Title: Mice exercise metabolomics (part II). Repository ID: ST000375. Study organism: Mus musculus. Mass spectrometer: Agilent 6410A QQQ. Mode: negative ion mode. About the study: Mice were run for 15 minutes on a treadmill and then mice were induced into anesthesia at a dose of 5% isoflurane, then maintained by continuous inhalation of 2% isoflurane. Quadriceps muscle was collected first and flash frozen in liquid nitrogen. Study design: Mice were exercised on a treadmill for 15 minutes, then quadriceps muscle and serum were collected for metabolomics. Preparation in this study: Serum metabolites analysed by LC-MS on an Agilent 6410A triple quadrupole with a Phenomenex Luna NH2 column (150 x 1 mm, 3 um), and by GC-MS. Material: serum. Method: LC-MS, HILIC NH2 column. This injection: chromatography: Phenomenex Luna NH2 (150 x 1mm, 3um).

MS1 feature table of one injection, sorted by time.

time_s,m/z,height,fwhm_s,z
1173,196.907,1.7e3,97,-
1173,311.909,1.3e3,7,-
1173,444.240,8.1e2,25,-
1173,318.889,7.4e2,10,-
1173,333.801,7.3e2,10,-
1174,219.850,1.8e3,48,-
1174,293.894,1.0e3,16,-
1174,199.810,1.0e3,18,-
1174,268.908,9.5e2,11,-
1174,156.949,9.5e2,53,-
1174,115.083,8.8e2,15,-
1175,134.897,1.4e3,18,-
1175,115.079,1.0e3,23,-
1176,171.140,8.8e2,35,-
1177,311.913,1.5e3,38,-
1177,501.271,1.2e3,29,-
1178,257.822,2.1e3,7,-
1178,489.286,1.5e3,9,1
1178,259.922,1.4e3,31,-
1178,219.849,1.3e3,19,-
1178,331.923,7.9e2,38,-
1179,314.909,1.8e3,42,-
1179,259.927,1.4e3,20,-
1179,211.934,1.1e3,13,-
1179,268.904,9.0e2,26,-
1179,442.870,8.6e2,35,-
1179,164.838,7.5e2,24,-
1180,257.825,1.9e3,10,-
1180,272.892,1.2e3,9,-
1180,635.365,9.4e2,19,-
1180,192.071,7.9e2,14,-
1181,249.040,2.1e3,53,-
1181,198.957,9.1e2,4,-
1181,132.871,8.5e2,6,-
1182,325.022,1.3e3,79,-
1182,143.111,9.9e2,78,-
1182,365.891,9.7e2,38,-
1182,155.951,9.3e2,23,-
1183,212.934,9.4e2,27,-
1183,221.848,9.4e2,10,-
1183,276.935,9.2e2,71,-
1183,293.897,7.3e2,36,-
1184,313.912,1.3e3,52,-
1186,289.913,1.3e3,109,-
1186,274.888,9.3e2,5,-
1187,299.827,1.5e3,22,-
1187,198.961,9.3e2,6,-
1188,134.896,1.1e3,65,-
1188,259.819,9.0e2,58,-
1188,501.262,8.6e2,22,-
1190,199.806,1.1e3,21,-
1190,268.902,9.7e2,15,-
1191,337.902,1.4e3,20,-
1191,256.240,9.8e2,19,-
1191,338.898,9.5e2,8,-
1191,440.873,9.2e2,9,-
1191,444.248,8.9e2,27,-
1192,195.812,1.8e3,6,-
1192,285.108,1.0e3,9,-
1192,274.883,9.3e2,14,-
1192,143.115,7.9e2,18,-
1193,249.043,2.0e3,10,-
1193,488.289,9.1e2,17,-
1194,332.919,1.5e3,27,-
1194,211.934,8.9e2,11,-
1195,160.846,2.1e3,21,-
1195,257.823,2.0e3,20,-
1195,162.842,1.9e3,38,-
1196,174.957,2.0e3,26,-
1196,195.816,1.9e3,9,-
1196,360.972,1.6e3,7,-
1196,176.048,1.4e3,20,-
1196,370.873,1.1e3,30,-
1196,442.873,7.5e2,17,-
1196,378.991,7.4e2,6,-
1198,255.824,2.2e3,17,-
1198,173.960,2.0e3,35,-
1198,285.103,1.3e3,40,-
1198,155.948,9.6e2,13,-
1199,214.920,1.7e3,25,-
1199,290.912,9.3e2,12,-
1200,255.828,2.1e3,17,-
1200,260.925,9.0e2,14,-
1200,352.862,8.9e2,39,-
1201,440.872,1.2e3,11,1
1201,850.132,8.7e2,9,-
1201,293.891,8.4e2,9,-
1201,407.283,7.8e2,47,-
1201,329.928,7.7e2,7,-
1202,489.282,1.5e3,69,-
1202,196.910,1.5e3,16,-
1202,299.822,1.5e3,14,-
1202,335.800,9.4e2,6,-
1202,333.806,8.6e2,4,-
1202,186.977,7.6e2,37,-
1202,233.065,7.5e2,6,-
1203,257.928,1.9e3,66,-
1203,174.961,1.8e3,22,-
1203,219.846,1.4e3,17,-
1203,198.960,9.5e2,15,-
1203,505.283,8.5e2,12,-
1203,212.932,7.5e2,12,-
1204,314.906,1.8e3,13,-
1204,311.908,1.3e3,6,-
1204,250.985,7.7e2,18,-
1206,249.040,1.9e3,63,-
1206,268.905,9.5e2,13,-
1207,214.915,1.7e3,22,-
1207,489.277,1.5e3,10,-
1207,334.147,7.7e2,13,-
1208,461.272,1.2e3,36,-
1208,444.244,9.4e2,24,-
1208,211.938,9.3e2,14,-
1208,338.902,8.9e2,11,-
1208,248.049,8.3e2,56,-
1209,192.074,7.3e2,17,-
1210,261.061,1.4e3,53,-
1210,176.051,1.4e3,8,-
1210,256.238,9.7e2,14,-
1210,449.294,8.4e2,66,-
1210,294.894,7.3e2,13,-
1211,850.077,1.5e3,6,1
1211,134.051,1.2e3,10,-
1211,846.075,9.1e2,9,-
1211,370.874,8.3e2,9,-
1212,464.001,2.2e3,9,-
1212,832.082,1.9e3,9,-
1212,474.845,1.8e3,17,1
1212,414.547,1.5e3,8,-
1212,519.997,1.3e3,8,-
1212,534.812,1.1e3,12,-
1212,398.866,8.1e2,67,-
1213,433.543,1.7e3,9,-
1213,272.888,1.7e3,42,1
1213,665.045,1.6e3,8,-
1214,173.963,2.2e3,16,-
1214,372.972,1.0e3,23,-
1214,352.860,8.3e2,16,-
1214,174.063,8.0e2,10,-
1215,209.940,2.0e3,9,-
1215,776.075,1.7e3,9,1
1215,285.101,1.2e3,9,-
1215,397.866,9.6e2,37,-
1216,211.935,1.0e3,5,-
1216,274.888,9.7e2,16,-
1216,121.032,7.9e2,34,-
1216,209.070,7.9e2,11,-
1216,115.081,7.5e2,13,-
1217,197.043,1.4e3,19,-
1217,760.078,1.1e3,4,-
1218,174.958,2.0e3,18,-
1218,198.956,1.1e3,20,-
1218,293.893,9.5e2,41,-
1218,294.999,7.7e2,14,-
1219,259.818,8.5e2,16,-
1220,332.917,1.4e3,8,-
1220,141.016,8.0e2,8,-
1220,177.045,7.8e2,19,-
1221,290.909,9.3e2,15,-
1221,380.910,7.7e2,63,-
1223,310.903,2.1e3,10,-
1223,209.066,9.0e2,25,-
1223,501.267,8.7e2,49,-
1224,515.285,7.7e2,30,-
1225,283.268,1.7e3,35,-
1226,160.845,1.7e3,37,-
1226,162.841,1.6e3,34,-
1226,260.921,9.8e2,22,-
1227,162.845,1.5e3,7,-
1227,313.912,1.3e3,50,-
1227,208.075,9.5e2,47,-
1228,287.918,1.9e3,8,-
1228,285.101,9.5e2,14,-
1228,382.556,7.7e2,8,-
1229,248.046,8.7e2,25,-
1229,395.871,7.6e2,45,-
1230,174.961,1.9e3,17,-
1230,255.825,1.8e3,18,-
1230,332.920,1.4e3,41,-
1230,268.906,8.4e2,17,-
1231,299.823,1.4e3,24,-
1231,352.863,1.0e3,32,-
1231,766.109,9.3e2,16,-
1233,195.816,1.9e3,28,-
1233,335.906,1.6e3,54,-
1233,259.926,1.5e3,60,-
1233,256.240,8.8e2,26,-
1233,705.994,8.1e2,55,-
1234,263.056,9.3e2,12,-
1234,397.869,9.2e2,13,-
1234,209.069,8.4e2,22,-
1235,219.849,1.3e3,27,-
1235,211.936,1.1e3,28,-
1236,276.935,9.9e2,45,-
1236,439.879,8.4e2,47,-
1236,294.894,7.3e2,19,-
1237,338.900,1.5e3,38,-
1237,199.808,1.1e3,38,-
1238,176.048,1.7e3,36,-
1238,155.951,1.5e3,39,-
